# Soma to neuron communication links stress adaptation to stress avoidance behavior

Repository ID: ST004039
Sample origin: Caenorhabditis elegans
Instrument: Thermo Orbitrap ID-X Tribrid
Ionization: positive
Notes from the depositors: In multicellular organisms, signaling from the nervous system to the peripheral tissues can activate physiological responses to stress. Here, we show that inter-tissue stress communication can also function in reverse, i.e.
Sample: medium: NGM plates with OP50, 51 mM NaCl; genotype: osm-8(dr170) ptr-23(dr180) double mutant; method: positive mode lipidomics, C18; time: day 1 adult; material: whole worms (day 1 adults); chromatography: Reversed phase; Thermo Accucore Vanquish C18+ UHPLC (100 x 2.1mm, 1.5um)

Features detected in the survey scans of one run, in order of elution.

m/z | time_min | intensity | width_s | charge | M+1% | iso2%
736.528 | 12.48 | 7.4e5 | 8 | 1 | 49 | -
858.597 | 12.48 | 1.7e5 | 9 | 1 | 79 | -
656.525 | 12.51 | 1.1e6 | 14 | 1 | 44 | 12
786.644 | 12.51 | 2.3e5 | 9 | 1 | 76 | -
894.668 | 12.51 | 1.8e5 | 8 | 1 | 40 | -
768.589 | 12.51 | 1.5e5 | 8 | 1 | 50 | -
792.554 | 12.53 | 7.0e5 | 9 | 1 | 53 | -
396.420 | 12.53 | 3.1e5 | 9 | 1 | 19 | -
772.622 | 12.56 | 2.5e5 | 6 | - | - | -
1000.564 | 12.58 | 3.9e5 | 14 | 1 | 86 | 46
842.637 | 12.58 | 1.9e5 | 11 | 1 | 45 | -
734.570 | 12.61 | 1.5e6 | 9 | 1 | 46 | 11
788.520 | 12.61 | 6.6e5 | 11 | 1 | 49 | -
711.567 | 12.61 | 5.6e5 | 11 | 1 | 40 | -
769.547 | 12.61 | 4.9e5 | 9 | - | - | -
1028.595 | 12.61 | 2.6e5 | 14 | 1 | 73 | 41
1041.591 | 12.61 | 2.6e5 | 12 | 1 | 66 | 38
731.606 | 12.63 | 3.1e5 | 11 | 1 | 37 | -
618.509 | 12.66 | 4.6e5 | 11 | 1 | 42 | -
759.635 | 12.66 | 3.3e5 | 8 | 1 | 45 | -
497.529 | 12.66 | 2.1e5 | 9 | 1 | 38 | -
781.616 | 12.66 | 1.5e5 | 9 | 1 | 50 | -
880.654 | 12.71 | 1.7e6 | 9 | 1 | 59 | 17
704.523 | 12.76 | 1.0e6 | 12 | 1 | 40 | 10
763.632 | 12.79 | 2.4e5 | 11 | 1 | 50 | -
790.536 | 12.79 | 2.0e5 | 8 | 1 | 54 | -
780.554 | 12.81 | 1.3e6 | 9 | 1 | 54 | 21
462.306 | 12.81 | 2.2e5 | 32 | - | - | -
858.598 | 12.81 | 1.5e5 | 9 | 1 | 52 | -
758.569 | 12.84 | 1.5e6 | 11 | 1 | 47 | -
388.270 | 12.84 | 2.4e5 | 38 | 1 | 24 | -
392.264 | 12.84 | 2.4e5 | 33 | - | - | -
848.616 | 12.84 | 2.1e5 | 11 | 1 | 72 | -
418.280 | 12.84 | 1.9e5 | 29 | - | - | -
816.622 | 12.84 | 1.8e5 | 9 | 1 | 43 | -
358.223 | 12.84 | 1.5e5 | 41 | - | - | -
833.604 | 12.86 | 2.3e5 | 11 | 1 | 64 | -
352.233 | 12.86 | 2.2e5 | 29 | - | - | -
724.527 | 12.86 | 1.8e5 | 8 | 1 | 43 | -
752.520 | 12.89 | 4.4e5 | 11 | 1 | 44 | -
832.582 | 12.89 | 4.3e5 | 11 | 1 | 35 | -
868.653 | 12.89 | 3.0e5 | 11 | 1 | 54 | -
476.285 | 12.89 | 1.7e5 | 44 | - | - | -
692.523 | 12.91 | 1.5e6 | 9 | 1 | 43 | 10
629.572 | 12.91 | 3.8e5 | 9 | 1 | 44 | -
1460.069 | 12.91 | 3.2e5 | 8 | 1 | 97 | 37
446.275 | 12.91 | 1.9e5 | 37 | - | - | -
646.598 | 12.94 | 8.5e5 | 8 | 1 | 39 | -
436.342 | 12.94 | 8.4e5 | 27 | 1 | 28 | -
362.217 | 12.94 | 8.2e5 | 41 | - | - | -
497.529 | 12.94 | 7.2e5 | 9 | 1 | 38 | -
651.554 | 12.94 | 6.0e5 | 8 | 1 | 39 | -
406.244 | 12.94 | 4.8e5 | 35 | - | - | -
364.233 | 12.94 | 4.6e5 | 30 | - | - | -
376.233 | 12.94 | 4.0e5 | 35 | 1 | 19 | -
390.249 | 12.94 | 3.9e5 | 29 | 1 | 23 | -
770.606 | 12.94 | 3.7e5 | 9 | 1 | 48 | -
420.259 | 12.94 | 3.7e5 | 33 | 1 | 22 | -
404.264 | 12.94 | 3.5e5 | 35 | 1 | 24 | -
674.630 | 12.94 | 3.5e5 | 8 | 1 | 51 | -
350.217 | 12.94 | 3.4e5 | 35 | - | - | -
413.266 | 12.94 | 3.3e5 | 29 | 1 | 32 | -
461.508 | 12.94 | 3.2e5 | 8 | 1 | 37 | -
334.223 | 12.94 | 3.1e5 | 35 | - | - | -
332.207 | 12.94 | 2.9e5 | 40 | - | - | -
1034.798 | 12.94 | 2.5e5 | 9 | 1 | 57 | -
348.202 | 12.94 | 2.5e5 | 38 | - | - | -
464.285 | 12.94 | 2.4e5 | 32 | 1 | 25 | -
348.238 | 12.94 | 2.3e5 | 35 | - | - | -
478.301 | 12.94 | 2.1e5 | 29 | - | - | -
374.254 | 12.94 | 2.1e5 | 33 | - | - | -
290.196 | 12.94 | 2.0e5 | 33 | - | - | -
448.254 | 12.94 | 1.9e5 | 41 | - | - | -
422.275 | 12.94 | 1.9e5 | 26 | - | - | -
330.191 | 12.94 | 1.8e5 | 41 | - | - | -
478.389 | 12.94 | 1.7e5 | 33 | 1 | 34 | -
406.280 | 12.94 | 1.7e5 | 30 | - | - | -
462.270 | 12.94 | 1.7e5 | 37 | - | - | -
750.544 | 12.94 | 1.6e5 | 8 | - | - | -
446.311 | 12.94 | 1.6e5 | 32 | - | - | -
378.249 | 12.94 | 1.6e5 | 37 | - | - | -
294.191 | 12.94 | 1.5e5 | 29 | - | - | -
754.538 | 12.96 | 1.4e6 | 9 | 1 | 48 | 14
346.222 | 12.96 | 4.9e5 | 40 | - | - | -
408.259 | 12.96 | 3.8e5 | 27 | 1 | 19 | -
448.291 | 12.96 | 3.4e5 | 33 | 1 | 23 | -
380.228 | 12.96 | 3.0e5 | 40 | - | - | -
360.238 | 12.96 | 2.8e5 | 35 | - | - | -
432.296 | 12.96 | 2.2e5 | 38 | - | - | -
434.275 | 12.96 | 2.1e5 | 33 | - | - | -
450.306 | 12.96 | 1.8e5 | 29 | - | - | -
782.605 | 12.96 | 1.8e5 | 9 | 1 | 42 | -
388.233 | 12.96 | 1.8e5 | 41 | - | - | -
466.301 | 12.96 | 1.6e5 | 27 | - | - | -
738.544 | 12.99 | 3.3e5 | 9 | 1 | 48 | -
774.682 | 12.99 | 2.6e5 | 8 | 1 | 55 | -
762.545 | 12.99 | 2.1e5 | 9 | 1 | 43 | -
330.228 | 12.99 | 1.7e5 | 41 | - | - | -
761.616 | 13.01 | 1.8e6 | 9 | 1 | 41 | 11
803.592 | 13.01 | 2.6e5 | 15 | 1 | 47 | -
810.092 | 13.04 | 2.4e5 | 8 | - | - | -
726.506 | 13.04 | 1.9e5 | 9 | 1 | 42 | -
885.705 | 13.06 | 2.2e5 | 11 | 1 | 50 | -
782.567 | 13.09 | 1.2e6 | 17 | 1 | 44 | -
818.638 | 13.09 | 8.6e5 | 11 | 1 | 47 | 12
682.541 | 13.09 | 5.6e5 | 18 | - | - | -
1464.100 | 13.09 | 3.3e5 | 9 | 1 | 83 | 42
1434.054 | 13.09 | 2.3e5 | 6 | 1 | 70 | -
798.561 | 13.09 | 1.8e5 | 12 | - | - | -
790.587 | 13.09 | 1.8e5 | 8 | 2 | 82 | -
538.520 | 13.09 | 1.5e5 | 8 | - | - | -
1490.117 | 13.12 | 9.5e5 | 9 | 1 | 95 | 42
786.639 | 13.14 | 5.9e5 | 14 | 1 | 72 | -
1460.069 | 13.14 | 2.1e5 | 8 | 1 | 123 | 48
760.539 | 13.14 | 1.8e5 | 14 | 1 | 59 | -
822.601 | 13.17 | 1.4e6 | 11 | 1 | 52 | -
786.553 | 13.17 | 9.6e5 | 11 | 1 | 52 | 10
683.544 | 13.17 | 3.0e5 | 17 | - | - | -
787.543 | 13.17 | 1.8e5 | 12 | - | - | -
794.590 | 13.19 | 1.6e6 | 9 | 1 | 51 | 12
873.706 | 13.19 | 3.9e5 | 15 | 1 | 40 | -
787.641 | 13.19 | 3.1e5 | 9 | - | - | -
605.550 | 13.19 | 2.6e5 | 11 | 1 | 42 | -
887.720 | 13.19 | 2.1e5 | 15 | 1 | 50 | -
1190.387 | 13.19 | 2.0e5 | 8 | 2 | 151 | -
797.591 | 13.22 | 4.7e5 | 11 | 2 | 76 | -
777.565 | 13.22 | 2.3e5 | 11 | 1 | 41 | -
903.715 | 13.22 | 1.9e5 | 15 | 1 | 59 | -
890.585 | 13.24 | 1.5e5 | 15 | 1 | 58 | -
824.559 | 13.27 | 2.0e5 | 18 | 1 | 50 | -
752.521 | 13.34 | 2.3e5 | 14 | - | - | -
726.544 | 13.37 | 6.1e5 | 11 | 1 | 44 | 13
692.523 | 13.37 | 4.3e5 | 9 | 1 | 49 | -
820.622 | 13.37 | 1.8e5 | 8 | 1 | 47 | -
318.228 | 13.39 | 1.6e5 | 41 | - | - | -
793.643 | 13.42 | 1.3e6 | 9 | 1 | 46 | 13
334.223 | 13.42 | 3.7e5 | 38 | - | - | -
316.212 | 13.42 | 2.5e5 | 58 | - | - | -
460.291 | 13.44 | 1.8e5 | 49 | - | - | -
432.259 | 13.44 | 1.8e5 | 55 | - | - | -
358.223 | 13.44 | 1.7e5 | 55 | - | - | -
836.616 | 13.47 | 1.8e6 | 11 | 1 | 53 | 15
764.559 | 13.47 | 6.0e5 | 9 | 1 | 47 | 13
364.233 | 13.47 | 4.4e5 | 35 | - | - | -
413.266 | 13.47 | 4.2e5 | 30 | - | - | -
390.249 | 13.47 | 4.1e5 | 50 | 1 | 24 | -
420.259 | 13.47 | 4.0e5 | 52 | - | - | -
360.238 | 13.47 | 2.7e5 | 53 | - | - | -
392.265 | 13.47 | 2.7e5 | 49 | 1 | 26 | -
436.254 | 13.47 | 2.7e5 | 59 | - | - | -
388.270 | 13.47 | 2.5e5 | 40 | 1 | 23 | -
348.238 | 13.47 | 2.5e5 | 37 | - | - | -
432.296 | 13.47 | 2.4e5 | 53 | - | - | -
816.588 | 13.47 | 2.3e5 | 11 | 1 | 54 | -
344.207 | 13.47 | 2.2e5 | 52 | - | - | -
462.306 | 13.47 | 2.1e5 | 50 | 1 | 26 | -
446.275 | 13.47 | 1.9e5 | 53 | - | - | -
802.536 | 13.47 | 1.8e5 | 6 | 1 | 62 | -
476.285 | 13.47 | 1.8e5 | 55 | - | - | -
446.311 | 13.47 | 1.6e5 | 49 | - | - | -
436.342 | 13.50 | 9.1e5 | 46 | - | - | -
406.244 | 13.50 | 5.0e5 | 47 | 1 | 19 | -
346.223 | 13.50 | 4.9e5 | 53 | 1 | 20 | -
350.218 | 13.50 | 4.2e5 | 43 | 1 | 16 | -
404.264 | 13.50 | 4.0e5 | 46 | 1 | 23 | -
610.185 | 13.50 | 3.9e5 | 8 | 1 | 49 | 31
788.581 | 13.50 | 3.8e5 | 11 | 1 | 54 | -
448.291 | 13.50 | 3.7e5 | 52 | 1 | 23 | -
805.607 | 13.50 | 3.1e5 | 11 | 1 | 56 | -
352.233 | 13.50 | 3.0e5 | 24 | - | - | -
306.191 | 13.50 | 2.9e5 | 50 | - | - | -
332.207 | 13.50 | 2.9e5 | 55 | - | - | -
833.639 | 13.50 | 2.6e5 | 8 | 1 | 54 | -
374.254 | 13.50 | 2.3e5 | 38 | 1 | 21 | -
402.249 | 13.50 | 2.3e5 | 50 | - | - | -
478.389 | 13.50 | 2.2e5 | 47 | - | - | -
1034.798 | 13.50 | 2.1e5 | 9 | 1 | 66 | -
748.586 | 13.50 | 2.1e5 | 9 | - | - | -
418.280 | 13.50 | 2.1e5 | 52 | - | - | -
478.301 | 13.50 | 2.0e5 | 26 | - | - | -
404.228 | 13.50 | 1.9e5 | 49 | - | - | -
300.181 | 13.50 | 1.9e5 | 52 | - | - | -
406.280 | 13.50 | 1.8e5 | 37 | - | - | -
378.249 | 13.50 | 1.7e5 | 29 | - | - | -
294.191 | 13.50 | 1.6e5 | 23 | - | - | -
494.296 | 13.50 | 1.5e5 | 43 | - | - | -
810.562 | 13.50 | 1.5e5 | 8 | - | - | -
416.264 | 13.50 | 1.5e5 | 49 | - | - | -
408.259 | 13.52 | 3.9e5 | 34 | 1 | 18 | -
434.275 | 13.52 | 2.2e5 | 50 | - | - | -
290.196 | 13.52 | 2.0e5 | 52 | - | - | -
422.275 | 13.52 | 1.9e5 | 38 | - | - | -
386.254 | 13.52 | 1.8e5 | 50 | - | - | -
632.525 | 13.52 | 1.7e5 | 20 | 1 | 52 | -
438.270 | 13.52 | 1.5e5 | 44 | - | - | -
784.586 | 13.55 | 5.1e5 | 11 | 1 | 59 | -
832.583 | 13.55 | 4.2e5 | 9 | 1 | 48 | -
302.196 | 13.55 | 2.9e5 | 49 | - | - | -
464.286 | 13.55 | 2.6e5 | 34 | 1 | 27 | -
738.544 | 13.55 | 2.4e5 | 8 | 1 | 50 | -
